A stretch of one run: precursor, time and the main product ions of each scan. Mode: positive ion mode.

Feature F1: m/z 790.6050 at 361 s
strong (>30%): 705.5906 732.5527 754.5364
medium (5-30%): 184.0731 369.3502 571.4692 603.5339 605.5397 649.5161 695.4633
weak (<5%): 404.3906 549.4901 565.5161 604.5371

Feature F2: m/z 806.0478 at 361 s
strong (>30%): 184.0725
medium (5-30%): 124.9995 184.8560 185.0643 496.3404 603.5379 804.0009
weak (<5%): 86.0972 184.9642 185.1670 478.3305 550.3290 623.5025 732.5602

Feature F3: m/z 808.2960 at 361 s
strong (>30%): 184.0731 185.0756
medium (5-30%): 125.0000 186.0774 806.0033 806.5718
weak (<5%): 86.0971 496.3423 497.3423

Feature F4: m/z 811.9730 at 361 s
strong (>30%): 627.5345 808.5782
medium (5-30%): 184.0734 185.0762 341.3056
weak (<5%): 186.0775 374.2685 625.5316

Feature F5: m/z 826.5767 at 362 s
strong (>30%): 627.5342 812.5424 822.5973
medium (5-30%): 184.0735 341.3041 651.5351 808.5734
weak (<5%): 478.3271 479.3306 550.3231 551.3315 641.5439 764.5687 791.5261

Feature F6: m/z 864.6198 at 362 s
strong (>30%): 723.5336 806.5682
medium (5-30%): 184.0730
weak (<5%): 385.2726 627.5327 822.5990 826.5507

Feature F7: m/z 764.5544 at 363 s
strong (>30%): 184.0734 623.5031
medium (5-30%): 339.2893 717.5924
weak (<5%): 124.9999 579.5323 699.5795 762.1035

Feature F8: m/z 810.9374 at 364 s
strong (>30%): 603.5356 788.5417
medium (5-30%): 184.0735 185.0769 186.0775 764.5456
weak (<5%): 187.0800 350.2681 623.5052 625.5212 626.5219 647.5030

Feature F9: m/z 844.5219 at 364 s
strong (>30%): 828.5512
medium (5-30%): 645.4841 769.4790 844.5223
weak (<5%): 623.5042 785.4474

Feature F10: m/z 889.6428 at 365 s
strong (>30%): 806.5682 828.5490 844.5190
medium (5-30%): 184.0731 629.5486 645.4822 704.5673 769.4786 785.4516
weak (<5%): 623.5036 653.5449 703.5678 832.5869 872.5476

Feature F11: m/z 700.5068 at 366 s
strong (>30%): 681.4716 682.5610 698.4982
medium (5-30%): 119.0850 264.2680 502.4989 520.5074 683.4728
weak (<5%): 282.2776 413.3261 538.5229 547.4008 557.4883 561.3867

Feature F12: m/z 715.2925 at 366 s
strong (>30%): 264.2673 520.5078 681.4714 682.5573 698.5040 700.5767
medium (5-30%): 502.4982 683.4767 700.5093
weak (<5%): 282.2776 504.5091 538.5224 547.4045 557.4928

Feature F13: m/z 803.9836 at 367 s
strong (>30%): 184.0726 621.4832 745.4765 782.5689
medium (5-30%): 758.5674
weak (<5%): 124.9996 146.9797 313.2740 478.3289 496.3388 526.3251 599.5004 759.5639 783.5723

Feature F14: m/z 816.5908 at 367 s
strong (>30%): 758.5673 804.5486 816.5811
medium (5-30%): 184.0724 621.4819 627.5328 631.5541 675.5182 745.4752 782.5677
weak (<5%): 629.5462 630.5509 783.5709 799.5481

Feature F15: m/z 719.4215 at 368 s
strong (>30%): 184.0728 185.0758
medium (5-30%): 186.0771 701.5814
weak (<5%): 124.9999 717.2994

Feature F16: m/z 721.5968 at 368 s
strong (>30%): 184.0733
medium (5-30%): 185.0761
weak (<5%): 124.9997 186.0772 719.2540

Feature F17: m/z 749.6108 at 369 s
strong (>30%): 184.0728 722.5587 739.5731 749.6119
medium (5-30%): 556.5040 680.4950 721.5554
weak (<5%): 185.0766 581.4928 598.4946 608.5109 718.6102 740.5732

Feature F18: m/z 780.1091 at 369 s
strong (>30%): 591.5350 597.4849 721.4763 722.5538 739.5648 749.6153
medium (5-30%): 146.9814 184.0728 575.5052 651.5319 680.4971 721.5591 759.5745 763.5350

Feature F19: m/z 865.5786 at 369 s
strong (>30%): 724.5362 780.5511
medium (5-30%): 591.5355 597.4833 680.5607 721.4746 749.6169 782.5596 807.5693
weak (<5%): 184.0721 623.5027 651.5316 723.5336 764.5181

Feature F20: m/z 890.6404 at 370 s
strong (>30%): 832.5831 882.5994
medium (5-30%): 184.0728 724.5378 865.5561 890.6354
weak (<5%): 613.5522 680.5753 697.5182 759.5752 780.5512 782.5710 807.5722

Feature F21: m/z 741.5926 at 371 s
strong (>30%): 184.0732 549.4871 690.5397
weak (<5%): 450.2998 600.5040

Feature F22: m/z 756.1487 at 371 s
strong (>30%): 549.4879 690.5403 741.5765
medium (5-30%): 184.0731
weak (<5%): 558.5164 600.4962 600.5182 682.4999 741.6393

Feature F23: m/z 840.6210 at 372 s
strong (>30%): 699.5324 782.5687
medium (5-30%): 184.0731 655.5560 808.5855
weak (<5%): 654.5532

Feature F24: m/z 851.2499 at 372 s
strong (>30%): 699.5343 782.5690 840.5543
medium (5-30%): 623.5036 655.5577 764.5198
weak (<5%): 184.0732 654.5498 666.5535

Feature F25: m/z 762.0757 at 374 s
strong (>30%): 184.0732 623.5007 703.5737
medium (5-30%): 185.0762 186.0774 577.5176
weak (<5%): 187.0810 621.4903 685.5619

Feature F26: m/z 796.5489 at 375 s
strong (>30%): 786.5895 796.5554
medium (5-30%): 184.0732 338.3047 361.2737 645.4849 786.4938
weak (<5%): 185.0762 186.0779 436.2798 528.2740 611.5363 737.4480 743.4614

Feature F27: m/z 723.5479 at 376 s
strong (>30%): 359.2586 360.2619 364.2609 365.2646 582.4945
medium (5-30%): 482.2682 483.2666 705.5032
weak (<5%): 266.2837 267.2870 279.2692 280.2708 581.4905 721.2123

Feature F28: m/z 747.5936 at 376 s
strong (>30%): 184.0732
medium (5-30%): 185.0760
weak (<5%): 745.1915

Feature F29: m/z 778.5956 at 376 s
strong (>30%): 748.5533 778.5928
medium (5-30%): 184.0732 361.2747 388.2602 607.5063 747.5726
weak (<5%): 185.0769 186.0767 203.1799 359.2585 390.2773 623.5036 720.5511

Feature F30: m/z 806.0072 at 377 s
strong (>30%): 649.5202
medium (5-30%): 184.0734
weak (<5%): 265.2545 339.2900 354.2792 385.2747 623.4998 747.4914 790.5513 803.9972

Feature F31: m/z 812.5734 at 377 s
strong (>30%): 627.5323 806.5692
medium (5-30%): 184.0730 341.3040 649.5181 671.4999
weak (<5%): 374.2665 623.4977 747.4921 769.4689

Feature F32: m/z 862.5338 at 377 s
strong (>30%): 820.5834 830.5657
medium (5-30%): 647.4930 771.4873 812.5349
weak (<5%): 184.0723 627.5337 677.5377 721.5114 806.5639

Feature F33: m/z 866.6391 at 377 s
strong (>30%): 808.5826
medium (5-30%): 184.0733 820.5826 830.5650 862.5612 866.6335
weak (<5%): 647.4993 681.5741 725.5417 771.4917 812.5340

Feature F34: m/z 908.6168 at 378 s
strong (>30%): 808.5820 908.6133
medium (5-30%): 184.0730 820.5858 830.5574 866.6360
weak (<5%): 647.4977 681.5721 723.5292 725.5446 771.4836 862.5583 866.5583

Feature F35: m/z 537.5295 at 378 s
strong (>30%): 262.2531 263.2560 518.4942 519.4962
medium (5-30%): 250.2542 280.2634 281.2658 500.4847 501.4857
weak (<5%): 251.2543 256.2632 488.4823 489.4860

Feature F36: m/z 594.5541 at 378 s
strong (>30%): 262.2529 263.2568 519.4958 594.5569
medium (5-30%): 59.0632 250.2508 280.2640 281.2670 501.4851 518.4921 537.5115
weak (<5%): 251.2582 489.4843 500.4824

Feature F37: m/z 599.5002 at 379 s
strong (>30%): 519.4970 594.5590 599.5038
medium (5-30%): 262.2533 263.2559 313.2741 501.4883 518.4956 537.5038
weak (<5%): 250.2576 280.2606 281.2681 489.4956 517.8560

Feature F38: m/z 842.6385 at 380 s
strong (>30%): 784.5842
medium (5-30%): 184.0730 579.5352 656.5686 657.5723 701.5404
weak (<5%): 253.2532 327.2912 655.5636 659.4998 783.4939

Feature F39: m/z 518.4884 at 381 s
strong (>30%): 262.2520 518.4917
medium (5-30%): 250.2483 256.2722 280.2662 381.2912 488.4828
weak (<5%): 121.0998 159.0641 280.2867 381.3159 441.3331 500.4776 500.5006

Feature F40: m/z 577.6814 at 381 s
strong (>30%): 262.2524 518.4955
medium (5-30%): 250.2564 280.2619 500.4924
weak (<5%): 159.0624 159.0721 227.2054 256.2615 381.3067 441.3192 488.4723 500.4704 518.3687

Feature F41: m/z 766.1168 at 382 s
strong (>30%): 625.5173
medium (5-30%): 339.2891 579.5361 581.5417
weak (<5%): 184.0738 203.1790 330.2787 580.5352 623.5243 751.5510 764.0977

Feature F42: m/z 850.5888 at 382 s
strong (>30%): 834.6000
medium (5-30%): 184.0732 792.5858 850.5915
weak (<5%): 626.5259 651.5285 665.5439 790.4937

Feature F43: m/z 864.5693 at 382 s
strong (>30%): 679.5654 792.5886 806.5673 834.6019 850.5908 864.5801
medium (5-30%): 184.0726 665.5485 790.5005 804.4842 808.5690
weak (<5%): 626.5247 651.5325 723.5348

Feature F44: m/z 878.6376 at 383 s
strong (>30%): 679.5620 806.5674 820.5851 864.5767
medium (5-30%): 184.0732 792.5878 804.4855 808.5786 834.5956 850.5937
weak (<5%): 665.5532 723.5372 761.4390 791.4970

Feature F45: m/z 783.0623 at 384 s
strong (>30%): 184.0737 698.5110
medium (5-30%): 185.0764 335.2581 337.2727 362.2425 364.2615 557.4922
weak (<5%): 681.4740 698.6032 698.6471 734.5709 756.5516 757.5488

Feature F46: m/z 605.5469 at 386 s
strong (>30%): 117.0107 575.3077 605.5463
medium (5-30%): 347.1752
weak (<5%): 57.0708 109.1007 123.1171 137.1359 247.2384 265.2565 291.1115 403.2511 428.2512 573.4697

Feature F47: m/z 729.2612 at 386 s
strong (>30%): 575.3030 605.3115 605.5545
weak (<5%): 184.0732 265.2458 291.1223 347.1790 403.2484 441.2970

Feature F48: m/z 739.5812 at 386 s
strong (>30%): 184.0726 734.5692
medium (5-30%): 124.9990 496.3386 739.5816
weak (<5%): 184.8543 185.0703 186.0763 478.3294 551.5010

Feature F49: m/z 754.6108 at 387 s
strong (>30%): 385.2723 694.5112 748.5239
medium (5-30%): 364.2574 478.3264 479.3298 570.5242 607.5064 695.5142
weak (<5%): 266.2867 279.2667 551.4991 571.5220 734.5595

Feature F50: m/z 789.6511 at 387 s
strong (>30%): 385.2729 694.5133 748.5281 753.5849 754.5913
medium (5-30%): 184.0712 478.3270 570.5182 571.5247 604.5330 607.5096 695.5135 731.6108 772.5221

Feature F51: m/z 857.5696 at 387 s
strong (>30%): 651.5294 734.5693 792.5891
medium (5-30%): 184.0722
weak (<5%): 607.5554 754.5875 857.5822

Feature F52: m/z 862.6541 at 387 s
strong (>30%): 184.0722 651.5334 734.5687 792.5876 806.5705
weak (<5%): 185.0770 207.9963 607.5667 677.5309 677.5555 732.2302 753.5800 857.5687 857.6022

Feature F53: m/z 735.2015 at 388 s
strong (>30%): 184.0731 185.0750
medium (5-30%): 125.0000 184.8569 733.2306
weak (<5%): 86.0976 166.0626 184.9635 478.3288 479.3314 496.3403 497.3423 552.5051 733.6147

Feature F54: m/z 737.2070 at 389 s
strong (>30%): 184.0732 185.0759
medium (5-30%): 186.0774 735.5745
weak (<5%): 125.0005 187.0795 734.5684 735.2251

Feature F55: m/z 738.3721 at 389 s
strong (>30%): 184.0732 185.0764 186.0775
medium (5-30%): 187.0808 736.5703
weak (<5%): 125.0002 735.2361

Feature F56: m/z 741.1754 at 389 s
strong (>30%): 737.5784 738.5834
medium (5-30%): 184.0735 185.0769 186.0783
weak (<5%): 187.0823 600.5089 736.5818

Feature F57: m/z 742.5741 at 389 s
strong (>30%): 601.5182 742.5641
medium (5-30%): 184.0734 734.5680 737.5781 738.5825
weak (<5%): 600.5108 627.5339 740.1956

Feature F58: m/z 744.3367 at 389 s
strong (>30%): 184.0730 601.5186 742.5679
medium (5-30%): 603.5197 734.5680 735.5731 736.5667 738.5830
weak (<5%): 185.0755 602.5263 737.5732

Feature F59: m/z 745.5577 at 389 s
strong (>30%): 184.0733 601.5196 734.5695 735.5732 742.5698
medium (5-30%): 573.4850 603.5220 697.4760 736.5767 738.5831
weak (<5%): 185.0754 602.5239 604.5321 737.5811

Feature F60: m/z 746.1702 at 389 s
strong (>30%): 184.0732 734.5695 735.5728 742.5673 744.5736
medium (5-30%): 573.4879 601.5148 603.5247 697.4807 698.4806 736.5737
weak (<5%): 478.3305 574.4906 604.5304

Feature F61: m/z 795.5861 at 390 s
strong (>30%): 579.5338 756.5530 772.5810
medium (5-30%): 184.0727 573.4865 697.4721 737.5759 778.5580 795.5922
weak (<5%): 551.5042 606.5524 713.4553 734.5691 772.5042

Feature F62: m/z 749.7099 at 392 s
strong (>30%): 364.2608 365.2648 385.2731 386.2769 608.5115
medium (5-30%): 279.2680 508.2827 509.2860 731.5214
weak (<5%): 266.2845 280.2713 607.5091 732.6094 747.1443

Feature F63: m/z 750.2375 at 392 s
strong (>30%): 386.2776 609.5220
medium (5-30%): 364.2613 365.2649 366.2673 385.2737 387.2807
weak (<5%): 279.2678 280.2717 509.2832 510.2886 608.5128 732.5229 748.1472

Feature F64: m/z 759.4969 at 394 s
strong (>30%): 184.0730 361.2741 724.5276
medium (5-30%): 185.0768 364.2598 583.5078
weak (<5%): 186.0772 203.1792 266.2831 269.2259 279.2679 438.3013 484.2847 706.5150

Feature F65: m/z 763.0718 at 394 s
strong (>30%): 184.0730 185.0759
medium (5-30%): 186.0773 759.6171 760.5879
weak (<5%): 86.0974 124.9995 187.0805 724.5265 760.1584 761.1614

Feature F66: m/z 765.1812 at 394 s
strong (>30%): 184.0728 580.5345 762.5916 763.5939
medium (5-30%): 185.0759 186.0771 624.5061
weak (<5%): 124.9998 187.0789 579.5324

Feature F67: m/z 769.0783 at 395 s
strong (>30%): 760.5841 765.5978
medium (5-30%): 184.0727 580.5373 628.5355 761.5886 762.5866 763.5890 764.5971
weak (<5%): 185.0758 579.5349 624.5095 627.5308 765.5237

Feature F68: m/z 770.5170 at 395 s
strong (>30%): 760.5835
medium (5-30%): 184.0728 628.5343 629.5372 761.5809 762.5927 763.5941 765.5988
weak (<5%): 185.0768 580.5341 627.5251 764.6035 768.5904

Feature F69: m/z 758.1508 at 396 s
strong (>30%): 184.0731 748.5264
medium (5-30%): 185.0760 385.2729
weak (<5%): 125.0001 364.2606 607.5075 739.6227 740.6169

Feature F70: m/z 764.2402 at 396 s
strong (>30%): 184.0729 579.5333 757.6214 758.6238
medium (5-30%): 185.0759 186.0774 187.0799 623.4965 748.5290 758.5443
weak (<5%): 385.2791 762.1594

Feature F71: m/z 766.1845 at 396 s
strong (>30%): 764.5971
medium (5-30%): 184.0732 185.0752 186.0772 579.5338 623.4984 625.5187 757.6201 758.6227 763.5973
weak (<5%): 187.0816 581.5387 748.5248 764.5191

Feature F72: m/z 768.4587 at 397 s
strong (>30%): 625.5194 627.5325 764.5944 766.5436
medium (5-30%): 184.0728 579.5325 757.6221 758.6279 760.5806 763.5891
weak (<5%): 341.3081 581.5411 623.5079 764.5280

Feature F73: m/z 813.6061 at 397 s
strong (>30%): 385.2747 774.5439
medium (5-30%): 390.2765 628.5408 633.5246 768.5728 813.6028
weak (<5%): 184.0740 292.3026 305.2849 508.2830 627.5365 756.5251

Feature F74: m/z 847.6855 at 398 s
strong (>30%): 184.0732 834.6018
medium (5-30%): 760.5810
weak (<5%): 124.9998 506.3622 524.3712 550.3279 651.5356

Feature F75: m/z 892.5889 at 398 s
strong (>30%): 834.6014
medium (5-30%): 184.0731 760.5837
weak (<5%): 751.5652 892.5782

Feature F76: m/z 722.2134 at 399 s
strong (>30%): 337.2737 700.5274
medium (5-30%): 364.2597 559.5080
weak (<5%): 263.2357 266.2841 279.2680 313.2750 388.2610 438.2994 460.2837 541.4994 682.5159

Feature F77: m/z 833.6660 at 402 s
strong (>30%): 184.0728 361.2750 387.2900 390.2771 609.5234 750.5468
medium (5-30%): 203.1797 292.3023 364.2607 466.2726 650.5211 732.5367 774.5112 810.5981

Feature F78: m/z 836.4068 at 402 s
strong (>30%): 184.0726 185.0753
medium (5-30%): 186.0770 651.5349 833.9419 834.6045
weak (<5%): 124.9996 833.5878

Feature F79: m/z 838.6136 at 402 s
strong (>30%): 836.6100 838.6143
medium (5-30%): 184.0732 185.0763 653.5469
weak (<5%): 186.0777 187.0811 651.5372 652.5361 835.9432

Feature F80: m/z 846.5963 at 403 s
strong (>30%): 838.6171
medium (5-30%): 184.0732 653.5487 788.6078 836.6108
weak (<5%): 185.0766 186.0777 787.6058 834.6091 835.6020 838.5402

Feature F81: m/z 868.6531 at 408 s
strong (>30%): 810.6011
medium (5-30%): 184.0731 651.5353 727.5661 811.6036 820.6011 868.6520

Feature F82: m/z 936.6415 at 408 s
strong (>30%): 810.6019 936.6492
medium (5-30%): 184.0729 727.5667 868.6512
weak (<5%): 651.5435 652.5345 793.5573 811.6076 820.5984 919.4977

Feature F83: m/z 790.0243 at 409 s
strong (>30%): 184.0732 748.5851 777.6458
medium (5-30%): 605.5471 636.5501 719.5801 777.5494
weak (<5%): 185.0762 186.0777 361.2764 387.2917 388.2935 413.3102 414.3073

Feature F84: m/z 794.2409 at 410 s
strong (>30%): 652.5375 653.5396
medium (5-30%): 651.5331
weak (<5%): 341.3047 342.3083 343.3106 354.2792 355.2826 386.2758 655.2129 748.5893 777.6450 790.6160 792.0273

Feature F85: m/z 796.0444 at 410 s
strong (>30%): 653.5424
medium (5-30%): 651.5359 652.5398 654.5461 655.5479
weak (<5%): 341.3048 342.3086 607.5616 627.5321

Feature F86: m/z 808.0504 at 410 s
strong (>30%): 653.5416 654.5432 655.5482 796.5692
medium (5-30%): 184.0731 607.5662 627.5325 651.5339 652.5348 749.5090 795.5652
weak (<5%): 625.5193 750.5832 794.5583

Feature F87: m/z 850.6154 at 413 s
strong (>30%): 651.5359
medium (5-30%): 792.5481 850.6186
weak (<5%): 184.0731 341.3055 354.2812 385.2724

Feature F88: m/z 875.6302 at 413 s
strong (>30%): 651.5361 850.6160
medium (5-30%): 792.5580 875.6297
weak (<5%): 184.0731 744.5880 774.5516

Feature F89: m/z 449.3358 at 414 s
strong (>30%): 59.0620 165.0910 429.3783
medium (5-30%): 149.0941 163.1093 401.3314 449.3350
weak (<5%): 177.0916 191.0970 191.1100 205.1247 429.2133 429.2426 429.3195

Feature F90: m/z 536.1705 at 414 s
strong (>30%): 299.0629 429.3732 536.1636
medium (5-30%): 149.0559 163.1096 165.0903 167.0521 175.1159 219.1355 281.0530 344.9791 429.2185 449.3452 519.1477

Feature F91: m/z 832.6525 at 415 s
strong (>30%): 677.5504 774.5998 818.6026
medium (5-30%): 184.0730 760.5814
weak (<5%): 633.5803 649.5176 745.5909 762.5893 773.5048 818.5302

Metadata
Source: Mus musculus
Genotype: ABCA1/ABCG1 double knockout, macrophage specific (LysM Cre)
Time: 1 year old
Sex: female
Material: retinal tissue
Method: QTOF positive mode
Dataset: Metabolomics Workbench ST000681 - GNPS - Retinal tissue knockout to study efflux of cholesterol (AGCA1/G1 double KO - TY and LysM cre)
